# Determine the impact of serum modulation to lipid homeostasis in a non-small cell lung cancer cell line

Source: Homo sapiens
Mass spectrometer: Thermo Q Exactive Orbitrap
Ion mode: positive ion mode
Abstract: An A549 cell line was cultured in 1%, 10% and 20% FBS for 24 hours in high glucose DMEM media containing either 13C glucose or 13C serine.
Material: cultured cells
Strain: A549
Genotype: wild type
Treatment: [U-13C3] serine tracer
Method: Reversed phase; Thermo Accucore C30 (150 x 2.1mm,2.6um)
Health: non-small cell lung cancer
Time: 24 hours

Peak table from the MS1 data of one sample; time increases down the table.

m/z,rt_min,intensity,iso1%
805.322,17.85,5.0e5,38
910.630,17.85,3.9e5,74
780.586,17.85,3.9e5,-
444.419,17.85,3.7e5,-
497.455,17.85,2.2e5,-
638.214,17.85,2.1e5,54
532.492,17.85,2.1e5,-
357.066,17.85,1.8e5,-
1000.285,17.85,1.2e5,-
833.353,17.85,1.1e5,-
716.435,17.85,1.0e5,-
313.273,17.85,9.8e4,-
763.415,17.85,8.7e4,-
804.489,17.86,1.6e5,-
930.604,17.86,1.4e5,-
512.415,17.86,1.4e5,-
754.062,17.86,1.3e5,-
813.557,17.86,1.3e5,-
805.573,17.86,1.2e5,-
773.518,17.86,8.9e4,-
793.493,17.86,8.6e4,-
822.540,17.87,2.9e5,-
810.500,17.87,2.5e5,64
759.336,17.87,1.6e5,-
688.200,17.87,1.6e5,-
556.441,17.87,1.6e5,-
771.552,17.87,1.5e5,-
781.590,17.88,1.9e5,-
892.542,17.88,1.2e5,-
908.236,17.89,4.4e5,77
742.311,17.89,1.2e5,-
714.494,17.89,1.2e5,-
358.367,17.89,1.1e5,-
726.560,17.89,1.0e5,-
926.267,17.89,9.7e4,-
972.249,17.89,9.4e4,-
209.080,17.89,8.7e4,-
820.583,17.90,6.0e5,66
638.606,17.90,2.9e5,53
787.518,17.90,1.6e5,-
512.378,17.90,1.1e5,-
834.238,17.90,9.4e4,-
341.108,17.91,5.8e5,-
620.565,17.91,5.6e5,49
812.556,17.91,3.0e5,-
846.597,17.91,2.8e5,61
814.559,17.91,2.5e5,60
838.509,17.91,2.2e5,-
762.598,17.91,2.1e5,-
550.217,17.91,1.7e5,-
275.257,17.91,1.4e5,-
998.287,17.91,1.4e5,-
406.138,17.91,1.3e5,-
838.570,17.92,1.3e5,-
678.504,17.92,1.2e5,-
450.232,17.92,1.0e5,-
219.195,17.92,1.0e5,-
510.507,17.92,9.3e4,-
819.568,17.92,8.3e4,-
341.099,17.93,1.6e5,-
420.222,17.93,1.4e5,-
872.555,17.93,1.2e5,-
615.449,17.93,8.4e4,-
506.492,17.94,1.7e5,-
838.607,17.94,1.5e5,-
760.485,17.94,1.3e5,-
874.552,17.94,1.3e5,-
391.283,17.94,9.4e4,-
762.526,17.95,3.4e5,-
524.503,17.95,1.8e5,-
789.544,17.95,1.3e5,-
712.289,17.95,1.1e5,-
333.299,17.95,1.1e5,-
546.486,17.95,1.1e5,-
348.201,17.96,3.5e5,-
763.528,17.96,3.3e5,-
880.590,17.96,2.6e5,-
739.569,17.96,1.7e5,-
686.510,17.96,1.4e5,-
376.395,17.96,1.2e5,-
694.328,17.96,1.1e5,-
241.101,17.96,8.9e4,-
704.594,17.97,4.7e5,-
813.545,17.97,2.6e5,-
702.588,17.97,2.5e5,-
350.325,17.97,1.4e5,-
864.523,17.97,1.3e5,-
235.118,17.97,1.1e5,-
369.427,17.97,9.1e4,-
603.534,17.98,2.8e5,55
672.494,17.98,2.7e5,57
865.528,17.98,1.8e5,-
596.222,17.98,1.4e5,-
858.584,17.98,1.3e5,-
322.185,17.98,1.2e5,-
403.232,17.98,1.1e5,-
666.637,17.98,9.9e4,-
630.509,17.99,5.0e5,-
601.518,17.99,3.3e5,43
882.597,17.99,2.6e5,54
360.323,17.99,2.4e5,-
544.457,17.99,1.4e5,-
355.367,17.99,1.3e5,-
326.128,17.99,1.1e5,-
481.156,17.99,1.1e5,-
852.249,17.99,1.1e5,-
764.518,18.00,4.4e5,28
698.265,18.00,1.8e5,-
812.542,18.00,1.7e5,-
701.332,18.00,1.6e5,-
726.575,18.00,1.6e5,-
837.535,18.00,1.5e5,-
654.639,18.00,1.4e5,-
366.372,18.00,1.4e5,-
322.174,18.00,1.2e5,-
764.059,18.00,1.2e5,-
756.326,18.00,1.1e5,-
408.222,18.00,1.0e5,-
378.211,18.00,9.8e4,-
465.215,18.00,9.3e4,-
531.407,18.01,1.4e5,-
666.530,18.01,1.1e5,-
925.269,18.01,1.1e5,-
720.365,18.02,6.5e5,34
223.063,18.02,4.7e5,-
631.511,18.02,2.3e5,-
463.129,18.02,2.3e5,-
658.525,18.02,2.1e5,-
419.315,18.02,1.9e5,-
794.496,18.02,1.6e5,-
269.153,18.02,1.6e5,-
481.443,18.02,1.4e5,-
290.159,18.02,1.4e5,-
1036.261,18.02,1.3e5,-
299.200,18.02,1.3e5,-
341.304,18.02,1.3e5,-
1194.815,18.02,1.2e5,-
1000.287,18.02,1.2e5,-
1356.323,18.02,1.1e5,-
329.210,18.02,1.1e5,-
283.168,18.02,9.7e4,-
775.052,18.02,8.6e4,-
587.309,18.02,8.2e4,-
379.237,18.02,4.7e5,32
297.082,18.02,4.0e5,-
750.578,18.02,2.4e5,-
559.424,18.02,2.4e5,-
594.160,18.02,2.0e5,-
315.195,18.02,1.9e5,-
844.224,18.02,1.5e5,-
342.107,18.02,1.3e5,-
429.372,18.02,9.8e4,-
364.260,18.02,9.3e4,-
404.388,18.03,3.8e5,-
769.593,18.03,2.7e5,-
250.086,18.03,2.3e5,-
285.184,18.03,1.7e5,-
887.634,18.03,1.7e5,-
972.248,18.03,1.7e5,-
334.185,18.03,1.4e5,-
249.133,18.03,1.3e5,-
541.290,18.03,1.2e5,-
757.591,18.03,1.2e5,-
470.259,18.03,1.1e5,-
362.216,18.03,9.7e4,-
658.476,18.03,9.3e4,-
401.268,18.03,9.3e4,-
336.325,18.03,9.1e4,-
790.742,18.04,5.6e5,76
368.388,18.04,3.8e5,27
786.482,18.04,2.2e5,61
848.269,18.04,2.0e5,61
428.409,18.04,1.4e5,-
556.296,18.04,1.3e5,-
906.257,18.04,1.3e5,-
1228.297,18.04,9.4e4,-
383.399,18.04,9.3e4,-
788.596,18.05,2.9e5,-
859.329,18.05,2.3e5,-
842.302,18.05,1.8e5,-
716.199,18.05,1.7e5,-
1100.271,18.05,1.6e5,-
509.474,18.05,1.4e5,-
319.283,18.05,1.4e5,-
411.382,18.05,1.3e5,-
310.143,18.05,1.3e5,-
780.212,18.05,1.3e5,-
463.375,18.05,1.2e5,-
688.202,18.05,1.2e5,-
336.201,18.05,1.2e5,-
406.137,18.05,1.0e5,-
452.248,18.05,1.0e5,-
792.490,18.06,6.1e5,43
333.299,18.06,1.5e5,-
484.347,18.06,1.3e5,-
397.236,18.06,1.1e5,-
299.061,18.07,3.7e5,-
773.519,18.07,3.6e5,-
385.273,18.07,2.1e5,-
740.545,18.07,1.5e5,-
